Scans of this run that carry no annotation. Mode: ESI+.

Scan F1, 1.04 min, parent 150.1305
150.128, 20;
136.978, 10;
136.106, 15;
135.104, 100;
134.938, 12;
134.098, 42;
122.098, 9;
121.087, 11;
121.058, 6;
120.079, 26;
118.068, 8;
108.082, 9;
106.064, 8;
105.058, 8

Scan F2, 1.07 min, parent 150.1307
150.127, 37;
136.109, 32;
135.105, 100;
134.097, 82;
122.096, 16;
121.078, 17;
120.968, 18;
120.080, 56;
118.064, 17;
116.935, 22;
107.081, 17;
106.066, 18;
100.954, 17;
95.075, 16

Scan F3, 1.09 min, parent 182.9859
182.989, 16;
176.974, 16;
163.966, 24;
156.960, 15;
142.984, 51;
136.894, 18;
134.944, 56;
133.979, 100;
124.974, 35;
120.980, 15;
115.965, 36;
106.961, 15;
101.950, 29;
97.967, 16

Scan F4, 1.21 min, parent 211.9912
200.945, 28;
179.951, 20;
173.969, 30;
163.961, 21;
162.979, 23;
142.985, 51;
137.947, 20;
133.978, 100;
126.971, 17;
124.975, 37;
120.933, 18;
115.967, 47;
106.965, 37;
97.961, 20

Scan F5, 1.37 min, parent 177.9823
174.988, 32;
160.965, 25;
158.971, 86;
156.974, 49;
152.953, 19;
150.955, 17;
142.957, 16;
140.959, 100;
123.948, 17;
122.950, 84;
116.979, 16;
116.927, 27;
101.952, 55;
96.941, 19

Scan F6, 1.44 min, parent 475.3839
473.331, 35;
394.845, 21;
394.311, 23;
373.852, 22;
364.180, 26;
353.878, 26;
344.825, 23;
339.828, 27;
323.230, 19;
267.123, 20;
223.061, 100;
200.062, 28;
149.047, 22;
133.053, 26

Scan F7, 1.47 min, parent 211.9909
200.954, 21;
191.945, 21;
172.968, 32;
164.961, 23;
163.963, 24;
162.971, 22;
152.952, 23;
142.986, 91;
134.941, 24;
133.979, 100;
124.974, 58;
115.971, 58;
106.962, 41;
97.955, 23

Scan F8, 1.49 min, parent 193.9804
176.980, 51;
169.923, 22;
162.948, 27;
158.970, 100;
156.976, 31;
156.943, 22;
155.915, 23;
152.952, 21;
140.961, 80;
138.962, 22;
134.939, 21;
116.932, 43;
104.008, 27;
97.992, 23

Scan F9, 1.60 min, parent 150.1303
150.128, 41;
136.103, 23;
135.105, 100;
134.943, 14;
134.097, 48;
122.083, 9;
121.078, 13;
120.084, 24;
118.064, 14;
116.934, 15;
108.082, 11;
104.059, 8;
94.065, 16;
84.958, 8

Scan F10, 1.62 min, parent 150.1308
150.127, 28;
148.113, 19;
136.107, 29;
135.103, 100;
135.003, 8;
134.948, 12;
134.871, 12;
134.094, 41;
129.980, 10;
121.084, 16;
120.081, 54;
116.929, 17;
108.084, 6;
91.057, 18

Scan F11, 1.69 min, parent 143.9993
139.950, 8;
138.954, 18;
134.943, 30;
133.981, 100;
124.974, 60;
120.944, 14;
116.966, 17;
116.935, 24;
115.968, 40;
99.990, 10;
97.990, 14;
89.040, 5;
88.958, 26

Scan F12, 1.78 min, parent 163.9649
163.964, 20;
153.965, 18;
142.986, 65;
137.968, 19;
136.949, 33;
134.982, 19;
134.945, 27;
133.979, 47;
127.941, 20;
124.973, 100;
115.968, 37;
108.959, 23;
97.959, 62;
88.955, 48

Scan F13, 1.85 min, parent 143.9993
138.951, 14;
134.941, 31;
133.980, 100;
124.974, 16;
120.929, 18;
118.926, 16;
117.061, 5;
116.934, 10;
115.965, 19;
111.965, 17;
107.954, 18;
106.961, 18;
97.957, 18;
88.952, 35

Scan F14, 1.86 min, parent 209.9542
179.930, 19;
178.918, 38;
173.929, 14;
172.968, 26;
163.968, 17;
154.960, 17;
142.985, 37;
134.945, 34;
133.978, 100;
124.974, 20;
116.966, 15;
116.931, 17;
106.966, 15;
97.956, 25

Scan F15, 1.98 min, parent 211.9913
166.928, 16;
156.956, 16;
154.957, 28;
152.910, 17;
147.931, 17;
142.985, 45;
138.951, 33;
134.944, 22;
133.981, 100;
125.976, 18;
124.974, 55;
115.968, 27;
106.963, 27;
97.957, 46

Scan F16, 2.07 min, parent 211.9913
184.032, 12;
182.941, 23;
172.967, 14;
169.952, 14;
154.960, 14;
142.983, 55;
135.974, 12;
134.982, 16;
133.979, 100;
126.015, 12;
124.974, 51;
115.968, 15;
106.964, 22;
97.960, 36

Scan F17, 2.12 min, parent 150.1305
150.127, 26;
136.106, 10;
135.105, 100;
134.940, 13;
134.095, 44;
132.078, 12;
128.986, 10;
120.084, 21;
118.967, 12;
116.930, 22;
107.069, 12;
106.066, 27;
95.071, 10;
91.053, 12

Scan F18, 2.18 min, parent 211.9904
189.943, 18;
172.969, 15;
168.923, 20;
152.958, 19;
142.986, 45;
136.939, 18;
134.980, 24;
134.011, 15;
133.979, 100;
124.973, 40;
115.972, 28;
106.964, 25;
98.097, 16;
97.960, 38

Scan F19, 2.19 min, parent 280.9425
280.942, 25;
263.904, 100;
262.926, 28;
261.909, 18;
252.938, 17;
252.907, 25;
245.890, 67;
244.917, 25;
240.940, 20;
230.931, 25;
227.881, 29;
225.892, 17;
201.886, 16;
129.060, 17

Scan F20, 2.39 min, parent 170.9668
170.964, 28;
152.954, 41;
142.984, 21;
138.951, 17;
134.943, 66;
134.019, 13;
133.006, 13;
127.948, 16;
124.974, 29;
118.934, 19;
116.930, 100;
115.969, 14;
106.965, 31;
97.959, 20

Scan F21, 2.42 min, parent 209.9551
178.921, 22;
173.969, 20;
172.972, 26;
163.960, 22;
160.914, 24;
156.959, 22;
152.955, 31;
142.985, 57;
133.981, 66;
124.972, 100;
116.932, 27;
115.968, 68;
106.962, 65;
97.955, 31

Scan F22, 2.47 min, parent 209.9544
172.967, 21;
168.925, 31;
163.968, 16;
152.951, 34;
148.940, 18;
142.985, 44;
134.943, 39;
133.979, 100;
127.941, 17;
124.974, 32;
116.930, 20;
115.969, 79;
106.965, 28;
88.955, 26

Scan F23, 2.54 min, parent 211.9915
191.942, 27;
178.933, 17;
172.968, 28;
168.925, 24;
160.919, 17;
154.957, 28;
145.953, 17;
142.986, 88;
134.982, 20;
134.940, 21;
133.981, 100;
124.975, 49;
115.969, 16;
106.965, 26

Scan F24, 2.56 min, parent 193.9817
176.979, 100;
175.001, 23;
170.967, 26;
168.926, 23;
158.973, 22;
154.989, 25;
149.964, 21;
140.960, 28;
138.948, 21;
137.027, 26;
136.939, 22;
134.940, 50;
122.964, 22;
116.929, 26

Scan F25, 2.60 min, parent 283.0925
263.909, 33;
260.914, 27;
260.891, 18;
259.896, 19;
252.920, 17;
249.928, 18;
248.909, 17;
245.895, 33;
233.905, 16;
203.914, 17;
201.892, 16;
137.068, 26;
136.062, 100;
119.033, 24

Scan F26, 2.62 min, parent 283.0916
269.924, 18;
264.908, 42;
263.905, 45;
262.934, 17;
258.918, 17;
246.899, 35;
239.926, 21;
233.900, 18;
231.892, 16;
214.878, 19;
212.922, 17;
179.906, 22;
152.957, 16;
136.062, 100

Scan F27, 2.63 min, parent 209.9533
194.908, 35;
188.932, 25;
178.921, 33;
172.967, 25;
168.927, 54;
152.954, 33;
142.985, 51;
134.944, 39;
133.980, 100;
132.905, 23;
124.972, 51;
115.967, 25;
97.961, 23;
88.957, 23

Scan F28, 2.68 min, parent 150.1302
150.127, 6;
136.109, 12;
135.105, 100;
134.941, 8;
134.098, 44;
124.920, 7;
121.084, 10;
120.940, 3;
120.082, 30;
118.965, 7;
116.930, 11;
104.051, 8;
92.057, 11

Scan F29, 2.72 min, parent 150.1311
150.127, 25;
138.092, 9;
137.116, 15;
136.981, 9;
136.109, 13;
135.105, 92;
134.939, 7;
134.097, 100;
124.077, 13;
120.080, 23;
116.931, 12;
108.992, 14;
108.078, 12;
106.066, 18

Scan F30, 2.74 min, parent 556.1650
473.811, 13;
456.770, 13;
439.489, 14;
435.842, 13;
429.846, 16;
423.401, 13;
419.214, 13;
398.027, 13;
342.088, 13;
274.083, 15;
202.073, 14;
197.024, 13;
136.062, 100;
127.053, 12

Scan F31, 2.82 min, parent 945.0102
945.007, 100;
941.459, 20;
928.619, 16;
890.829, 10;
844.336, 25;
832.724, 19;
821.888, 20;
773.820, 13;
753.789, 33

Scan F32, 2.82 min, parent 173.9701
156.962, 100;
154.963, 17;
142.983, 35;
138.952, 26;
135.944, 30;
134.978, 17;
134.944, 19;
133.976, 50;
127.942, 17;
125.973, 18;
124.975, 27;
115.970, 28;
113.050, 21;
97.957, 20

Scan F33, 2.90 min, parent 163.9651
156.966, 20;
148.115, 34;
142.984, 35;
136.951, 32;
134.977, 21;
134.941, 25;
133.980, 100;
124.976, 85;
116.969, 21;
115.970, 23;
106.960, 33;
104.006, 20;
97.957, 23;
88.952, 19

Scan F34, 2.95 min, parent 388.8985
370.879, 67;
354.868, 34;
352.866, 100;
341.231, 35;
313.332, 39;
312.918, 43;
307.110, 34;
294.900, 49;
294.860, 31;
271.112, 34;
269.921, 32;
212.995, 37;
147.044, 32;
129.105, 34

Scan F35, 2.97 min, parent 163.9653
154.956, 30;
149.123, 21;
142.984, 71;
136.947, 28;
134.945, 38;
133.981, 100;
128.011, 22;
124.975, 73;
121.028, 21;
115.968, 59;
106.964, 19;
99.956, 19;
97.958, 49;
88.955, 46

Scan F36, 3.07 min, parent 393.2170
361.001, 73;
359.875, 71;
328.806, 80;
327.165, 66;
318.847, 65;
316.881, 68;
305.928, 63;
297.868, 72;
297.195, 66;
294.935, 75;
292.902, 64;
272.881, 81;
221.037, 75;
149.020, 100

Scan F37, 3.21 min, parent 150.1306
150.130, 9;
136.105, 9;
135.105, 100;
134.946, 14;
134.097, 53;
132.988, 9;
132.003, 9;
120.081, 46;
119.071, 12;
116.929, 11;
112.923, 10;
108.079, 13;
107.071, 12;
88.124, 13

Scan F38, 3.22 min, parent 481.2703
481.267, 100;
440.859, 17;
408.799, 14;
394.395, 14;
384.900, 19;
376.856, 16;
366.878, 16;
351.162, 14;
336.264, 14;
318.013, 15;
279.070, 15;
235.083, 17;
226.913, 21;
188.924, 14

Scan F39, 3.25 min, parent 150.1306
150.128, 43;
137.116, 7;
136.108, 9;
135.104, 100;
134.942, 13;
134.099, 50;
133.086, 8;
125.990, 8;
121.083, 7;
120.964, 7;
120.082, 44;
118.073, 11;
116.934, 7;
91.060, 9

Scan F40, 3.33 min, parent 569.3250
569.318, 100;
511.771, 15;
509.303, 14;
491.801, 15;
462.856, 14;
429.120, 16;
414.274, 15;
392.870, 17;
392.835, 17;
381.184, 17;
357.869, 15;
310.105, 14;
301.147, 18;
281.142, 14

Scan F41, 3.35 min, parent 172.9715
172.972, 47;
170.965, 26;
156.963, 50;
152.951, 25;
142.985, 79;
138.950, 100;
134.941, 73;
133.978, 89;
133.008, 20;
124.973, 24;
120.953, 25;
116.931, 33;
106.961, 31;
97.969, 19

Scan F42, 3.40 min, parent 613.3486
613.347, 100;
549.267, 15;
493.537, 16;
483.797, 18;
413.849, 15;
366.870, 21;
341.161, 17;
268.882, 16;
205.080, 18;
205.014, 17;
197.133, 18;
185.095, 16;
159.090, 17;
136.083, 22

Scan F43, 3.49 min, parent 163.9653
155.973, 17;
150.020, 17;
144.986, 18;
133.978, 100;
127.938, 15;
125.973, 17;
124.972, 27;
120.080, 15;
118.966, 15;
115.056, 19;
106.962, 29;
103.054, 18;
97.957, 37;
88.954, 27

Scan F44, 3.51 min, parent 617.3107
609.290, 68;
608.293, 100;
592.951, 62;
579.374, 74;
507.796, 66;
501.504, 85;
486.786, 62;
444.161, 62;
437.830, 71;
415.222, 61;
380.213, 62;
262.166, 62;
201.120, 66;
160.098, 60

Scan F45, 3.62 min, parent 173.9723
158.974, 18;
157.957, 17;
156.963, 100;
154.956, 27;
152.955, 27;
145.953, 18;
142.987, 29;
138.952, 50;
136.946, 17;
133.979, 31;
133.926, 15;
124.979, 27;
107.960, 17;
101.954, 15

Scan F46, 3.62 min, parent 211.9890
200.951, 22;
172.969, 21;
152.953, 41;
146.940, 24;
145.954, 23;
143.948, 26;
142.986, 53;
134.974, 23;
133.980, 100;
124.974, 68;
116.966, 22;
115.969, 63;
106.964, 25;
97.959, 35

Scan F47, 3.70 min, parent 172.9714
170.962, 24;
163.963, 37;
156.964, 83;
152.950, 31;
144.986, 24;
143.998, 24;
142.985, 44;
138.954, 53;
137.949, 22;
134.943, 44;
133.979, 100;
116.931, 28;
115.971, 36;
97.957, 22

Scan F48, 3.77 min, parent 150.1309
150.133, 11;
136.106, 9;
135.105, 100;
134.938, 6;
134.096, 41;
133.079, 7;
121.082, 6;
120.079, 16;
118.064, 6;
108.084, 7;
105.058, 7;
103.967, 7;
95.075, 5;
92.059, 8

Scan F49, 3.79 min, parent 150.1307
150.127, 24;
136.109, 19;
135.105, 100;
134.943, 6;
134.097, 42;
133.981, 5;
122.096, 6;
121.086, 5;
120.988, 5;
120.082, 32;
116.936, 6;
107.075, 8;
97.967, 6;
93.087, 6

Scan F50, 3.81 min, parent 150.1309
150.129, 19;
148.115, 8;
136.108, 22;
135.105, 100;
134.945, 8;
134.098, 54;
133.999, 6;
133.072, 7;
132.082, 7;
120.082, 17;
119.073, 8;
117.056, 13;
116.931, 7;
106.068, 8

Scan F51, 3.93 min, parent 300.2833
271.896, 19;
269.922, 22;
267.920, 26;
265.736, 21;
263.732, 20;
251.915, 19;
242.921, 21;
233.897, 30;
232.912, 21;
220.898, 17;
187.033, 24;
140.167, 22;
140.145, 100;
110.105, 19

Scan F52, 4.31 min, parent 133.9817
133.981, 100;
131.970, 17;
131.069, 19;
131.051, 12;
124.976, 36;
121.085, 48;
118.064, 19;
116.931, 30;
115.967, 48;
113.968, 18;
112.007, 12;
106.963, 23;
97.958, 21;
88.952, 21

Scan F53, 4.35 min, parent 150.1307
150.129, 16;
136.953, 5;
136.108, 12;
135.105, 100;
134.097, 51;
133.088, 6;
124.083, 7;
120.080, 11;
118.066, 5;
116.929, 11;
109.086, 6;
106.067, 10;
105.058, 6;
91.055, 6

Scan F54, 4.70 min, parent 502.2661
488.289, 42;
487.274, 24;
486.249, 100;
471.310, 24;
436.818, 24;
424.872, 48;
422.238, 27;
380.818, 24;
380.395, 25;
350.066, 28;
342.185, 39;
269.195, 26;
144.103, 23;
144.066, 27

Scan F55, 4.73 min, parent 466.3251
413.292, 25;
412.287, 85;
338.257, 28;
337.254, 100;
320.243, 19;
319.243, 63;
309.257, 17;
227.180, 19;
227.143, 38;
225.165, 16;
213.166, 41;
209.135, 30;
199.149, 19;
158.082, 38

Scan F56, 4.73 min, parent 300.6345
299.058, 40;
291.891, 40;
282.910, 54;
270.891, 47;
264.162, 42;
263.867, 43;
262.144, 41;
261.912, 41;
253.140, 53;
244.132, 100;
232.927, 41;
230.133, 38;
212.918, 37;
119.085, 60

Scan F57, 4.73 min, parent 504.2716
486.254, 74;
467.724, 68;
446.867, 69;
420.822, 81;
420.152, 67;
399.844, 100;
398.836, 86;
380.144, 86;
365.169, 74;
301.980, 68;
300.160, 71;
265.156, 74;
229.071, 74;
162.022, 93

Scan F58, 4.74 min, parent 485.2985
477.897, 69;
476.797, 68;
449.543, 70;
443.173, 65;
433.013, 63;
431.297, 100;
427.824, 60;
413.288, 73;
404.866, 70;
395.138, 64;
369.296, 63;
356.005, 67;
207.112, 77;
164.022, 67

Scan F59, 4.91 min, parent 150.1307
150.131, 10;
136.107, 11;
135.104, 100;
134.096, 24;
130.073, 4;
122.096, 4;
120.082, 17;
119.076, 5;
118.051, 3;
117.065, 3;
109.090, 4;
107.087, 3;
107.071, 4;
106.063, 5

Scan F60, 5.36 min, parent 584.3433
566.319, 31;
479.848, 9;
454.836, 9;
454.459, 11;
381.180, 8;
368.890, 10;
362.875, 10;
185.089, 13;
185.069, 8;
184.073, 100;
164.088, 10;
145.098, 9;
105.109, 9;
104.107, 12

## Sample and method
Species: Acropora yongei
Acquired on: maXis
Method: C18 UPLC, positive ESI, maXis Q-TOF
Extract: 70% methanol
Material: coral tissue extract
Data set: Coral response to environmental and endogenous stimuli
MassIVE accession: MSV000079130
